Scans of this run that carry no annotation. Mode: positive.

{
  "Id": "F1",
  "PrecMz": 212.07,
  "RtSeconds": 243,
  "mz": [75.8933, 86.9495, 133.0654, 134.9783, 174.9962, 184.0026, 188.9942, 197.9996, 203.0628, 207.0051],
  "height": [7, 7, 10, 11, 15, 15, 36, 75, 14, 100]
}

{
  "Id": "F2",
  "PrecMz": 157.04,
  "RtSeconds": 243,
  "mz": [79.0218, 107.0003, 111.1169, 116.0054],
  "height": [100, 6, 3, 15]
}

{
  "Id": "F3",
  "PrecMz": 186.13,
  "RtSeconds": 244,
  "mz": [75.0267, 77.0059, 79.0216, 93.0371, 95.0164, 107.0525, 121.0682, 127.0938, 127.1114, 145.1042, 163.1147, 181.1254],
  "height": [24, 9, 22, 25, 12, 10, 4, 13, 4, 35, 100, 4]
}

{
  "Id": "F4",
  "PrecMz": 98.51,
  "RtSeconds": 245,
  "mz": [76.9988, 77.9999, 79.0218, 81.0704, 86.0041, 87.0049, 90.9481, 95.0093],
  "height": [45, 7, 6, 8, 100, 27, 3, 22]
}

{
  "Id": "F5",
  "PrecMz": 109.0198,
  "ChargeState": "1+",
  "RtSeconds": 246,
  "mz": [76.9988, 79.0218, 79.0550, 81.0342, 81.0703, 86.0040, 88.0008, 95.0092],
  "height": [46, 8, 5, 4, 17, 100, 4, 22]
}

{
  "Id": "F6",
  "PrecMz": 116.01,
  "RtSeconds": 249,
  "mz": [75.0266, 76.9988, 86.0040, 88.0763, 93.0370, 95.0093, 98.0682, 107.0002, 108.9940],
  "height": [94, 27, 100, 22, 78, 25, 12, 35, 5]
}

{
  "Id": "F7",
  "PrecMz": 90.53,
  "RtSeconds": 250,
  "mz": [76.9989, 78.9951, 79.0184, 84.9462, 86.0041, 87.0048, 88.0003, 88.0048, 88.0235],
  "height": [20, 7, 100, 5, 25, 6, 9, 70, 36]
}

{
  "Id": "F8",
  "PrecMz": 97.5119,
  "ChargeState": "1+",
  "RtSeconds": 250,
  "mz": [76.9988, 79.0218, 86.0040, 95.0092],
  "height": [44, 9, 100, 24]
}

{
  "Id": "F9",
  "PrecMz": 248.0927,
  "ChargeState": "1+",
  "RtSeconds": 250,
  "mz": [130.0287, 147.0550, 163.0866, 173.1324, 189.0657, 206.0922, 226.0797, 227.0879],
  "height": [27, 7, 8, 6, 100, 24, 4, 98]
}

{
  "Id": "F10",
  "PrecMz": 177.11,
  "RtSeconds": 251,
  "mz": [92.0625, 118.0415, 135.0679],
  "height": [9, 100, 69]
}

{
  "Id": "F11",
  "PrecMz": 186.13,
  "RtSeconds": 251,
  "mz": [75.0267, 77.0059, 79.0215, 93.0371, 95.0164, 107.0525, 121.0678, 127.0938, 145.1042, 163.1147],
  "height": [30, 11, 26, 28, 13, 11, 6, 13, 38, 100]
}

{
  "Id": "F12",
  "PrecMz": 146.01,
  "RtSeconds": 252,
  "mz": [79.0214, 86.0041, 87.0446, 97.9949, 107.0002, 116.0055, 121.9661, 122.0194, 122.9699, 125.0107],
  "height": [4, 12, 19, 5, 44, 100, 5, 4, 5, 4]
}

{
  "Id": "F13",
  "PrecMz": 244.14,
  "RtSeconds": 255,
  "mz": [159.0916, 184.0865, 185.0708, 202.0974, 203.0620],
  "height": [100, 4, 81, 74, 11]
}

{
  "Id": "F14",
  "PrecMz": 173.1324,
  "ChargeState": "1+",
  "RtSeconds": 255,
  "mz": [117.0700, 144.0931, 145.1011, 173.1324],
  "height": [15, 3, 71, 100]
}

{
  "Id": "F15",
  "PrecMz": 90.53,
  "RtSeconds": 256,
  "mz": [76.9988, 78.9949, 79.0185, 86.0042, 87.0045, 88.0004, 88.0050, 88.0237],
  "height": [12, 10, 100, 35, 8, 34, 49, 31]
}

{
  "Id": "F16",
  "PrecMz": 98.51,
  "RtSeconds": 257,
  "mz": [76.9988, 77.9998, 79.0217, 79.0548, 81.0704, 86.0041, 87.0048, 90.9481, 95.0092],
  "height": [43, 8, 7, 3, 13, 100, 44, 4, 21]
}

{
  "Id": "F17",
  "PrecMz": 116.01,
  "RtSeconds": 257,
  "mz": [75.0267, 76.9990, 79.0219, 86.0041, 88.0761, 93.0370, 95.0093, 98.0684, 107.0003],
  "height": [92, 37, 14, 87, 28, 100, 12, 14, 14]
}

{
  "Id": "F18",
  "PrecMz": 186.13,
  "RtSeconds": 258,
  "mz": [75.0266, 77.0059, 79.0215, 89.0422, 93.0370, 95.0163, 107.0526, 121.0681, 127.0937, 145.1042, 163.1147, 181.1249],
  "height": [26, 10, 24, 3, 26, 11, 11, 6, 14, 31, 100, 4]
}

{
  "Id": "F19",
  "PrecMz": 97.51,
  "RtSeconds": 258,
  "mz": [76.9988, 79.0217, 86.0040, 95.0092],
  "height": [46, 8, 100, 23]
}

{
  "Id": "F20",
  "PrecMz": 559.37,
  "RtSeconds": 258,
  "mz": [86.0969, 100.1124, 142.1227, 156.1019, 199.1483, 259.1693, 354.2427, 372.2532, 446.2856, 458.2849, 474.2840, 559.3739],
  "height": [2, 34, 1, 2, 13, 1, 4, 2, 5, 1, 5, 100]
}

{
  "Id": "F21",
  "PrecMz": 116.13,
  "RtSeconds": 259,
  "mz": [75.0267, 76.9989, 86.0040, 88.0764, 92.9489, 92.9992, 93.0370, 95.0098, 98.0685, 102.9744, 107.0002, 111.9565],
  "height": [63, 34, 76, 7, 6, 8, 100, 7, 6, 6, 14, 6]
}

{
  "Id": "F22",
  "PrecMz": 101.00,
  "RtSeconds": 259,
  "mz": [77.9968, 82.0116, 83.0496, 86.0042, 87.0020, 91.0167, 101.0034],
  "height": [9, 32, 100, 12, 18, 3, 15]
}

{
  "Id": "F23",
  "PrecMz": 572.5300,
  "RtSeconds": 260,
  "mz": [116.0708, 151.0755, 152.0786, 165.0910, 166.0943, 189.0908, 190.0944, 191.0957, 256.1541, 257.1574, 258.1596, 327.1595, 328.1618, 329.1661, 370.2021, 371.2050, 372.2072],
  "height": [7, 13, 6, 8, 7, 17, 12, 6, 94, 100, 57, 5, 9, 9, 5, 13, 18]
}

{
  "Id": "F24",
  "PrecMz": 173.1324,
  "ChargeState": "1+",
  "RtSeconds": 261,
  "mz": [117.0700, 144.0931, 145.1011, 173.1324],
  "height": [15, 3, 73, 100]
}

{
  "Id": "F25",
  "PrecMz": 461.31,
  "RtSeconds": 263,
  "mz": [100.1124, 197.1327, 199.1479, 259.1689, 381.7505, 461.3132],
  "height": [50, 2, 3, 5, 2, 100]
}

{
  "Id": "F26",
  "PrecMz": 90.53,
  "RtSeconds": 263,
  "mz": [76.9989, 78.9953, 79.0184, 84.9460, 86.0040, 88.0002, 88.0048, 88.0238],
  "height": [10, 5, 100, 7, 21, 18, 72, 30]
}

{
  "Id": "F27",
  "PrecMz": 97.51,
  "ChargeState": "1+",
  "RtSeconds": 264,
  "mz": [76.9988, 79.0218, 86.0040, 95.0092],
  "height": [49, 8, 100, 29]
}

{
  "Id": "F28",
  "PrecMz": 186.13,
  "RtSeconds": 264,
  "mz": [75.0267, 77.0059, 79.0215, 89.0422, 93.0370, 95.0163, 107.0526, 121.0683, 127.0938, 145.1042, 163.1147, 181.1254],
  "height": [28, 12, 27, 4, 32, 14, 12, 6, 13, 35, 100, 3]
}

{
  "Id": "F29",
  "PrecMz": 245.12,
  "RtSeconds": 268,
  "mz": [88.9529, 99.0920, 113.1073, 114.1153, 158.9763, 166.9658, 169.0970, 184.9773, 231.1021, 245.1171],
  "height": [6, 61, 2, 18, 2, 8, 28, 8, 17, 100]
}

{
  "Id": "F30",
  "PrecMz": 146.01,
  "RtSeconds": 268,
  "mz": [79.0216, 80.0214, 86.0039, 87.0445, 97.9947, 107.0002, 116.0054, 118.0733, 118.9676, 121.9661, 122.9700, 125.0105],
  "height": [10, 4, 15, 6, 5, 49, 100, 4, 5, 6, 10, 10]
}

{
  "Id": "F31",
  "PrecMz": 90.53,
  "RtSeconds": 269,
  "mz": [78.9953, 79.0184, 86.0041, 88.0048, 88.0237],
  "height": [13, 80, 34, 100, 39]
}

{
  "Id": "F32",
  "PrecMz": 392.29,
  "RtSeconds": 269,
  "mz": [84.0812, 122.0966, 123.1000, 149.0232, 150.0266, 167.0338],
  "height": [4, 20, 7, 100, 51, 5]
}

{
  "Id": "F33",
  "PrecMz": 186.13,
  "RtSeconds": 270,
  "mz": [75.0266, 77.0059, 79.0215, 93.0370, 95.0163, 107.0525, 121.0680, 127.0938, 145.1041, 163.1146, 181.1253],
  "height": [28, 9, 22, 27, 13, 8, 5, 14, 34, 100, 3]
}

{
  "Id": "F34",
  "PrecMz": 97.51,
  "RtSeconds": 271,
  "mz": [76.9988, 79.0217, 86.0040, 95.0093],
  "height": [43, 8, 100, 23]
}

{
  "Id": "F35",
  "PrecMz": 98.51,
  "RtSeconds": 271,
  "mz": [76.9988, 77.9999, 79.0218, 79.0547, 81.0704, 86.0040, 87.0047, 90.9482, 95.0092],
  "height": [44, 9, 7, 4, 20, 100, 53, 5, 22]
}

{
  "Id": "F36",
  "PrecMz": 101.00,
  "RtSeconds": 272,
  "mz": [77.9967, 82.0116, 83.0496, 86.0042, 87.0019, 90.9395, 101.0035],
  "height": [6, 27, 100, 6, 27, 4, 17]
}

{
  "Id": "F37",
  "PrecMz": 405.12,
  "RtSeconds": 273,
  "mz": [84.0813, 122.0965, 304.0678, 333.0953, 344.1000, 361.1264, 387.1051, 388.0903, 405.1164],
  "height": [2, 17, 4, 3, 58, 2, 5, 2, 100]
}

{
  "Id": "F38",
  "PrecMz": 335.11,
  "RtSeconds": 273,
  "mz": [84.0813, 114.0374, 160.0425, 176.0704, 278.0896, 335.1055],
  "height": [10, 5, 24, 21, 100, 4]
}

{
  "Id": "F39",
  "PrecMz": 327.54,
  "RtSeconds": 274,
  "mz": [79.0309, 177.9535, 189.0930, 312.0749],
  "height": [13, 17, 16, 100]
}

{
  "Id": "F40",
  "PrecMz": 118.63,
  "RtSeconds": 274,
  "mz": [76.9988, 79.0218, 86.0041, 91.0546, 95.0092, 99.9895, 107.0001, 108.9951, 116.0054],
  "height": [47, 4, 100, 88, 28, 3, 14, 4, 29]
}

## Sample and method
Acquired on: Q Exactive
Method: Q Exactive
Run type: standard
Material: mixture of 137 standard compounds
Dose: 10 uM
Data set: 137 Standarts QE No Background
MassIVE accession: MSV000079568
